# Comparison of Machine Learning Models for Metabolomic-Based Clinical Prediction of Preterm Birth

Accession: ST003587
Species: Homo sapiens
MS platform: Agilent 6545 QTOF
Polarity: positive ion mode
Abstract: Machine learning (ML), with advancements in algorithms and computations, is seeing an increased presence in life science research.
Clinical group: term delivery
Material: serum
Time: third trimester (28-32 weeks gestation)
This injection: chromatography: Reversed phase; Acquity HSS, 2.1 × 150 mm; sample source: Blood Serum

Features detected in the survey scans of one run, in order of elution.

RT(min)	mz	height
8.57	418.284	8.0e2
8.57	615.882	4.6e2
8.57	186.186	4.1e2
8.58	125.986	2.0e3
8.58	637.895	4.2e2
8.58	563.339	4.0e2
8.58	412.325	3.9e2
8.59	437.192	1.8e3
8.59	321.167	4.4e2
8.59	86.517	3.4e2
8.60	491.298	5.4e2
8.61	293.172	3.7e2
8.61	335.181	3.4e2
8.62	615.380	7.4e2
8.62	593.869	5.6e2
8.64	251.125	5.8e2
8.64	306.207	5.6e2
8.64	447.776	4.1e2
8.64	154.562	3.5e2
8.64	469.287	6.6e2
8.64	156.965	3.5e2
8.64	112.967	3.4e2
8.65	348.989	1.4e3
8.65	98.984	5.0e2
8.65	289.177	4.2e2
8.65	352.983	4.0e2
8.65	519.313	3.6e2
8.66	350.986	1.3e3
8.66	261.145	5.7e2
8.66	417.224	3.8e2
8.66	239.125	1.4e3
8.66	235.167	6.5e2
8.67	373.255	1.6e3
8.67	263.161	3.5e2
8.67	90.976	3.4e2
8.67	221.151	1.3e3
8.67	571.354	8.1e2
8.68	327.007	4.4e2
8.68	329.004	4.2e2
8.68	444.796	3.4e2
8.69	164.078	6.0e2
8.69	373.152	3.5e2
8.69	140.961	3.4e2
8.69	184.591	1.2e3
8.69	425.261	1.1e3
8.69	327.155	5.5e2
8.69	334.257	4.9e2
8.69	549.843	4.8e2
8.70	271.190	7.7e2
8.70	345.203	6.6e2
8.70	571.856	4.9e2
8.70	333.202	4.8e2
8.71	447.273	7.9e2
8.71	257.175	1.3e3
8.71	258.279	5.9e2
8.71	406.315	5.0e2
8.71	475.286	4.0e2
8.71	208.093	3.6e2
8.72	399.212	6.3e2
8.72	445.209	5.9e2
8.72	414.169	4.2e2
8.72	527.329	9.4e2
8.72	220.620	4.8e2
8.73	425.762	5.4e2
8.73	386.250	4.3e2
8.73	403.248	1.1e3
8.73	664.422	4.6e2
8.74	363.177	2.1e3
8.74	324.217	4.6e2
8.74	293.173	4.3e2
8.74	195.583	1.9e3
8.74	304.299	6.7e2
8.75	355.148	4.8e2
8.75	216.096	4.0e2
8.75	400.770	3.5e2
8.75	276.193	1.3e3
8.75	739.479	6.3e2
8.76	527.830	5.4e2
8.77	381.234	9.9e2
8.78	510.641	3.8e2
8.78	505.817	4.3e2
8.79	622.420	6.0e2
8.79	237.146	6.0e2
8.79	351.215	5.7e2
8.79	329.229	9.7e2
8.80	386.253	7.0e2
8.80	398.240	2.0e3
8.80	295.152	5.9e2
8.80	167.077	3.8e2
8.81	621.417	1.9e3
8.81	407.182	7.0e2
8.81	381.736	4.7e2
8.81	313.164	4.5e2
8.82	505.316	8.1e2
8.82	426.299	4.7e2
8.82	369.227	3.9e2
8.82	695.453	1.3e3
8.82	453.244	5.7e2
8.82	468.307	5.1e2
8.82	357.203	4.5e2
8.82	82.022	3.8e2
8.83	403.749	4.8e2
8.83	359.222	4.4e2
8.83	269.172	3.4e2
8.83	163.586	9.6e2
8.83	319.187	6.7e2
8.83	431.261	5.1e2
8.83	279.193	3.5e2
8.84	233.587	3.7e2
8.85	172.169	1.4e3
8.85	339.213	1.0e3
8.85	483.302	6.7e2
8.85	181.076	5.2e2
8.85	387.192	1.2e3
8.85	160.562	4.9e2
8.85	119.959	3.5e2
8.86	432.252	3.5e2
8.88	651.427	2.0e3
8.88	466.614	3.4e2
8.88	367.172	3.8e2
8.89	274.180	4.5e2
8.89	323.146	1.2e3
8.89	646.472	4.2e2
8.90	363.177	7.9e2
8.90	296.161	7.1e2
8.90	461.289	5.0e2
8.90	652.430	6.9e2
8.90	267.192	3.8e2
8.90	61.508	3.4e2
8.91	666.414	3.9e2
8.92	602.445	4.9e2
8.93	157.083	8.6e2
8.93	251.197	6.6e2
8.93	279.212	4.2e2
8.93	247.167	1.3e3
8.93	564.347	4.5e2
8.94	271.086	1.6e3
8.94	276.195	7.4e2
8.94	569.328	6.7e2
8.94	411.203	5.4e2
8.94	238.111	4.9e2
8.94	112.967	4.5e2
8.94	325.161	4.0e2
8.94	297.110	4.0e2
8.94	351.177	3.9e2
8.94	256.227	3.4e2
8.94	140.068	8.4e2
8.94	281.208	5.7e2
8.94	405.224	5.5e2
8.94	644.402	4.9e2
8.94	285.145	4.0e2
8.94	90.976	3.9e2
8.94	311.146	3.7e2
8.94	357.203	3.6e2
8.94	197.084	3.4e2
8.95	380.255	5.5e2
8.95	299.081	4.5e2
8.95	265.141	3.7e2
8.96	235.166	3.6e2
8.96	241.177	1.8e3
8.96	191.179	3.5e2
8.97	209.189	7.5e2
8.98	520.321	8.0e2
8.98	622.388	6.0e2
8.98	261.145	4.1e2
8.98	330.336	3.9e2
8.99	395.230	7.9e2
8.99	542.333	5.3e2
8.99	439.275	3.4e2
9.00	514.315	5.3e2
9.00	323.155	4.8e2
9.00	498.810	5.1e2
9.00	323.159	4.8e2
9.00	119.086	3.4e2
9.01	494.253	3.9e2
9.01	285.203	3.6e2
9.01	295.189	1.9e3
9.02	490.289	1.3e3
9.02	253.631	1.2e3
9.02	187.586	8.7e2
9.02	600.375	6.3e2
9.02	495.830	4.3e2
9.02	92.005	3.7e2
9.03	498.308	1.0e3
9.03	112.966	3.6e2
9.03	297.240	3.4e2
9.04	569.328	9.6e2
9.04	186.185	7.0e2
9.04	255.192	3.9e2
9.05	558.419	5.9e2
9.05	140.962	3.9e2
9.05	271.130	3.8e2
9.06	239.162	5.0e2
9.06	578.864	4.1e2
9.06	476.295	1.5e3
9.06	473.817	5.4e2
9.07	212.201	3.9e2
9.08	122.097	8.2e2
9.08	224.143	5.0e2
9.08	476.796	7.6e2
9.08	121.088	3.9e2
9.08	311.145	3.9e2
9.09	578.362	6.7e2
9.09	619.401	4.4e2
9.09	547.344	5.3e2
9.09	198.186	3.8e2
9.10	405.224	9.7e2
9.10	451.804	7.3e2
9.11	91.007	1.0e3
9.11	251.163	6.8e2
9.11	514.393	6.1e2
9.11	274.180	4.7e2
9.12	190.159	2.0e3
9.12	307.224	5.4e2
9.12	317.247	4.7e2
9.12	335.218	4.4e2
9.12	90.976	3.4e2
9.13	432.268	2.1e3
9.13	452.305	4.0e2
9.14	556.350	6.2e2
9.14	279.193	4.8e2
9.14	220.133	4.3e2
9.14	292.190	3.6e2
9.14	353.194	3.5e2
9.14	454.282	1.8e3
9.15	497.271	6.4e2
9.15	112.966	3.7e2
9.15	198.601	6.1e2
9.15	534.837	3.5e2
9.16	540.305	6.5e2
9.16	494.323	5.9e2
9.16	278.639	5.2e2
9.16	556.851	3.6e2
9.16	445.198	3.5e2
9.16	425.214	8.5e2
9.16	329.207	4.3e2
9.16	421.277	3.5e2
9.16	156.966	3.4e2
9.17	518.323	2.0e3
9.17	429.791	7.2e2
9.17	615.381	4.1e2
9.17	275.161	4.1e2
9.17	432.770	9.7e2
9.18	61.508	3.9e2
9.18	259.166	3.5e2
9.19	89.008	8.4e2
9.20	290.639	3.9e2
9.20	105.935	3.4e2
9.20	365.171	1.5e3
9.20	517.171	1.3e3
9.21	542.323	9.5e2
9.21	324.141	7.6e2
9.21	564.304	3.5e2
9.21	242.117	1.0e3
9.21	445.279	9.8e2
9.21	293.208	8.3e2
9.21	235.166	6.7e2
9.21	797.521	6.5e2
9.22	470.368	5.7e2
9.22	438.195	4.4e2
9.22	408.279	3.6e2
9.23	319.187	4.5e2
9.24	251.162	3.9e2
9.25	107.951	3.9e2
9.26	407.778	6.5e2
9.26	534.336	5.7e2
9.26	511.287	1.1e3
9.26	593.367	7.5e2
9.26	140.961	3.5e2
9.27	186.185	4.0e2
9.27	227.201	1.9e3
9.27	512.323	4.8e2
9.27	471.290	3.4e2
9.28	388.744	8.6e2
9.28	571.856	5.2e2
9.28	568.876	4.0e2
9.28	272.258	3.7e2
9.28	673.423	3.6e2
9.29	593.869	3.7e2
9.30	279.098	1.4e3
9.30	305.208	8.3e2
9.30	295.189	6.5e2
9.30	351.156	5.2e2
9.30	385.764	3.5e2
9.30	753.495	1.5e3
9.30	313.199	4.1e2
9.31	358.258	4.2e2
9.32	549.341	1.3e3
9.32	111.020	3.5e2
9.33	679.459	1.4e3
9.33	571.355	9.5e2
9.33	432.300	6.1e2
9.33	366.229	6.8e2
9.34	279.155	3.9e2
9.34	547.366	3.8e2
9.35	61.508	3.5e2
9.35	311.146	3.4e2
9.35	710.472	8.3e2
9.35	383.166	6.3e2
9.35	490.310	3.9e2
9.35	651.410	3.9e2
9.36	516.305	1.4e3
9.36	266.639	1.4e3
9.36	261.182	3.4e2
9.36	365.171	1.2e3
9.37	546.863	4.5e2
9.37	438.196	4.3e2
9.38	357.278	5.5e2
9.38	511.286	9.3e2
9.38	353.228	6.5e2
9.38	92.503	4.8e2
9.40	704.513	4.3e2
9.40	527.830	9.1e2
9.40	231.159	4.1e2
9.41	629.397	4.2e2
9.41	524.851	6.5e2
9.41	105.935	3.6e2
9.42	274.180	1.8e3
9.42	527.329	1.6e3
9.42	439.264	4.3e2
9.42	291.156	1.0e3
9.43	439.229	1.3e3
9.43	298.177	1.8e3
9.43	360.148	8.3e2
9.43	502.838	7.8e2
9.43	250.179	6.3e2
9.43	393.123	6.1e2
9.43	231.174	5.8e2
9.43	228.101	5.6e2
9.43	234.185	4.3e2
9.43	483.255	3.8e2
9.43	229.098	3.5e2
9.44	366.164	1.5e3
9.44	336.195	1.2e3
9.44	259.169	1.1e3
9.44	220.133	1.0e3
9.44	178.088	8.9e2
9.44	217.159	8.0e2
9.44	227.101	6.6e2
9.44	551.383	6.3e2
9.44	378.158	6.2e2
9.44	315.681	3.9e2
9.44	434.150	3.5e2
9.45	401.174	7.8e2
9.45	329.208	6.6e2
9.45	367.209	6.5e2
9.45	660.487	5.6e2
9.45	506.319	4.1e2
9.45	573.364	4.0e2
9.45	305.208	8.6e2
9.45	325.176	3.7e2
9.46	332.330	7.5e2
9.46	607.384	4.2e2
9.47	503.340	5.4e2
9.47	333.166	3.4e2
9.47	478.291	4.1e2
9.48	666.446	1.1e3
9.48	140.962	3.8e2
9.48	96.960	3.5e2
9.49	481.327	5.9e2
9.49	387.270	4.9e2
9.51	215.582	5.7e2
9.51	249.183	1.6e3
9.51	332.138	8.7e2
9.51	310.157	4.9e2
9.51	317.172	4.5e2
9.51	472.312	4.4e2
9.51	585.370	4.1e2
9.52	480.825	1.0e3
9.52	319.225	5.6e2
9.52	351.177	3.9e2
9.53	350.127	3.4e2
9.53	644.402	4.6e2
9.54	363.176	3.9e2
9.55	644.903	3.7e2
9.56	483.804	1.2e3
9.56	209.153	5.1e2
9.57	482.323	8.1e2
9.57	616.461	7.1e2
9.57	200.201	5.5e2
9.57	260.638	3.9e2
9.58	563.357	4.1e2
9.58	544.338	1.2e3
9.58	291.647	5.3e2
9.59	383.166	5.2e2
9.59	566.320	4.9e2
9.59	307.187	3.8e2
9.59	458.812	1.3e3
9.60	622.389	8.2e2
9.60	545.342	4.0e2
9.61	347.160	1.2e3
9.61	341.126	4.7e2
9.61	619.911	4.0e2
9.61	311.145	3.8e2
9.61	92.006	3.7e2
9.61	257.175	3.5e2
9.61	377.192	3.5e2
9.61	116.971	4.3e2
9.62	279.156	1.5e3
9.62	189.091	6.6e2
